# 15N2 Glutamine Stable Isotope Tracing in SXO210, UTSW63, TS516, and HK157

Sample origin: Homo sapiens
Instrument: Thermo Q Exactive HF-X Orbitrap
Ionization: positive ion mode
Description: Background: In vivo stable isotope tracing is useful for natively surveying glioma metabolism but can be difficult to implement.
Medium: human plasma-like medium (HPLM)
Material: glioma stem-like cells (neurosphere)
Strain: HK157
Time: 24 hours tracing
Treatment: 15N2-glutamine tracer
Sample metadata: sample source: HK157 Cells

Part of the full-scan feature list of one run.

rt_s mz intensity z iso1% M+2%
525 136.061 1.7e5 - - -
525 480.055 1.5e5 - - -
525 232.060 1.1e5 - - -
525 218.124 9.8e4 - - -
525 383.114 8.9e4 - - -
525 244.078 8.0e4 - - -
525 122.056 7.8e4 - - -
525 276.118 7.2e4 - - -
525 302.018 5.6e4 - - -
525 307.025 4.7e4 - - -
525 251.030 4.6e4 - - -
525 539.992 3.8e4 - - -
525 524.019 3.4e4 - - -
525 344.013 3.1e4 - - -
525 268.132 2.9e4 - - -
525 209.068 2.1e4 - - -
525 557.054 2.1e4 - - -
526 248.034 1.5e5 - - -
526 541.081 9.4e4 - - -
526 344.981 6.4e4 - - -
526 298.095 5.8e4 - - -
526 306.057 5.3e4 - - -
526 672.939 4.2e4 - - -
526 647.090 3.8e4 - - -
526 405.945 3.6e4 - - -
526 406.984 3.0e4 - - -
526 422.958 3.0e4 - - -
526 254.047 2.1e4 - - -
526 281.029 2.0e4 - - -
527 458.073 1.4e5 - - -
527 209.058 1.2e5 - - -
527 502.037 8.8e4 - - -
527 496.029 8.2e4 - - -
527 205.081 6.7e4 - - -
527 251.090 6.2e4 - - -
527 405.198 5.9e4 - - -
527 85.041 4.2e4 - - -
527 329.007 4.2e4 - - -
527 519.099 3.8e4 - - -
527 715.021 3.5e4 - - -
527 669.073 3.5e4 - - -
527 416.984 3.0e4 - - -
527 322.999 2.2e4 - - -
528 361.018 2.3e5 1 16 -
528 194.102 1.7e5 - - -
528 251.966 8.1e4 - - -
528 655.084 8.0e4 - - -
528 191.066 4.6e4 - - -
528 290.084 4.6e4 - - -
528 273.948 4.5e4 - - -
528 231.040 3.9e4 - - -
528 262.150 3.6e4 - - -
528 106.066 3.2e4 - - -
528 79.263 2.5e4 - - -
530 235.992 2.9e5 - - -
530 215.007 1.3e5 - - -
530 247.014 5.7e4 - - -
530 514.084 4.7e4 - - -
530 616.974 4.4e4 - - -
530 633.101 3.9e4 - - -
530 536.065 3.6e4 - - -
530 72.044 3.6e4 - - -
530 206.066 3.2e4 - - -
531 176.055 2.1e5 - - -
531 176.091 1.3e5 - - -
531 257.974 9.1e4 - - -
531 242.000 9.0e4 - - -
531 285.104 8.5e4 - - -
531 221.016 8.3e4 - - -
531 158.044 6.1e4 - - -
531 236.989 5.1e4 - - -
531 375.043 5.0e4 - - -
531 232.140 5.0e4 - - -
531 421.171 4.8e4 - - -
531 317.159 4.0e4 - - -
531 177.052 3.7e4 - - -
531 138.066 3.3e4 - - -
531 109.101 3.1e4 - - -
531 160.096 3.0e4 - - -
531 390.876 2.5e4 - - -
532 550.071 2.1e5 1 15 -
532 212.047 1.6e5 - - -
532 539.121 1.1e5 - - -
532 403.130 9.1e4 - - -
532 212.036 8.8e4 - - -
532 572.053 7.7e4 - - -
532 122.106 7.5e4 - - -
532 122.078 6.3e4 - - -
532 301.078 5.2e4 - - -
532 357.054 4.9e4 - - -
532 761.106 4.8e4 - - -
532 223.011 4.1e4 - - -
532 109.076 3.3e4 - - -
532 169.133 3.0e4 - - -
532 315.068 2.4e4 - - -
532 326.038 2.3e4 - - -
533 528.090 1.8e5 1 17 -
533 91.054 1.7e5 - - -
533 566.045 1.2e5 - - -
533 276.154 8.6e4 - - -
533 353.061 8.3e4 - - -
533 207.017 6.1e4 - - -
533 327.975 5.3e4 - - -
533 251.996 4.9e4 - - -
533 228.195 4.8e4 - - -
533 124.085 4.3e4 - - -
533 483.015 3.8e4 - - -
533 160.060 3.6e4 - - -
533 505.025 3.4e4 - - -
533 277.061 3.2e4 - - -
533 204.097 2.1e4 - - -
534 445.059 3.3e5 - - -
534 290.019 2.1e5 - - -
534 335.072 1.8e5 - - -
534 152.022 1.6e5 - - -
534 324.058 1.4e5 - - -
534 213.039 1.3e5 - - -
534 312.001 1.3e5 - - -
534 224.838 1.2e5 - - -
534 434.109 1.2e5 - - -
534 195.016 9.0e4 - - -
534 246.053 8.5e4 - - -
534 275.951 8.0e4 - - -
534 293.991 7.6e4 - - -
534 269.943 6.6e4 - - -
534 461.033 6.4e4 - - -
534 325.042 6.1e4 - - -
534 194.032 5.9e4 - - -
534 187.126 5.6e4 - - -
534 467.041 5.1e4 - - -
534 204.134 4.7e4 - - -
534 304.160 4.6e4 - - -
534 170.011 4.4e4 - - -
534 419.314 4.2e4 - - -
534 255.968 2.8e4 - - -
534 162.112 2.6e4 - - -
534 127.086 2.4e4 - - -
534 77.625 2.2e4 - - -
535 231.988 2.2e5 - - -
535 210.079 2.2e5 - - -
535 293.097 2.1e5 - - -
535 262.050 9.6e4 - - -
535 588.027 9.5e4 - - -
535 113.047 9.0e4 - - -
535 456.091 7.9e4 - - -
535 326.052 7.3e4 - - -
535 259.978 7.1e4 - - -
535 177.086 5.6e4 - - -
535 449.060 5.6e4 - - -
535 85.041 5.2e4 - - -
535 564.060 4.8e4 - - -
535 172.152 4.7e4 - - -
535 478.072 4.5e4 - - -
535 568.042 3.8e4 - - -
535 197.053 3.4e4 - - -
535 610.009 3.4e4 - - -
535 383.216 3.1e4 - - -
535 298.985 3.0e4 - - -
535 151.096 2.3e4 - - -
537 112.050 3.0e5 - - -
537 267.038 2.4e5 - - -
537 262.027 1.1e5 - - -
537 325.055 1.1e5 - - -
537 447.066 7.6e4 - - -
537 304.993 7.5e4 - - -
537 289.019 6.8e4 - - -
537 223.013 6.3e4 - - -
537 114.044 6.2e4 - - -
537 347.037 5.6e4 - - -
537 235.092 5.1e4 - - -
537 229.021 5.0e4 - - -
537 222.083 4.7e4 - - -
537 225.042 4.6e4 - - -
537 652.050 3.2e4 - - -
537 373.096 2.8e4 - - -
537 268.132 2.7e4 - - -
537 320.967 2.6e4 - - -
537 513.013 2.4e4 - - -
538 283.011 1.4e5 - - -
538 392.966 1.1e5 - - -
538 139.051 7.6e4 - - -
538 117.102 6.9e4 - - -
538 96.044 6.4e4 - - -
538 394.963 6.2e4 - - -
538 448.063 5.9e4 - - -
538 346.040 5.8e4 - - -
538 632.063 5.8e4 - - -
538 377.996 5.3e4 - - -
538 427.986 4.0e4 - - -
538 348.034 3.5e4 - - -
539 204.086 1.7e5 - - -
539 378.989 1.5e5 1 20 87
539 189.073 1.3e5 - - -
539 205.083 1.1e5 - - -
539 186.075 8.0e4 - - -
539 414.947 7.0e4 - - -
539 224.837 6.9e4 - - -
539 187.072 6.3e4 - - -
539 609.083 6.3e4 - - -
539 416.944 5.8e4 - - -
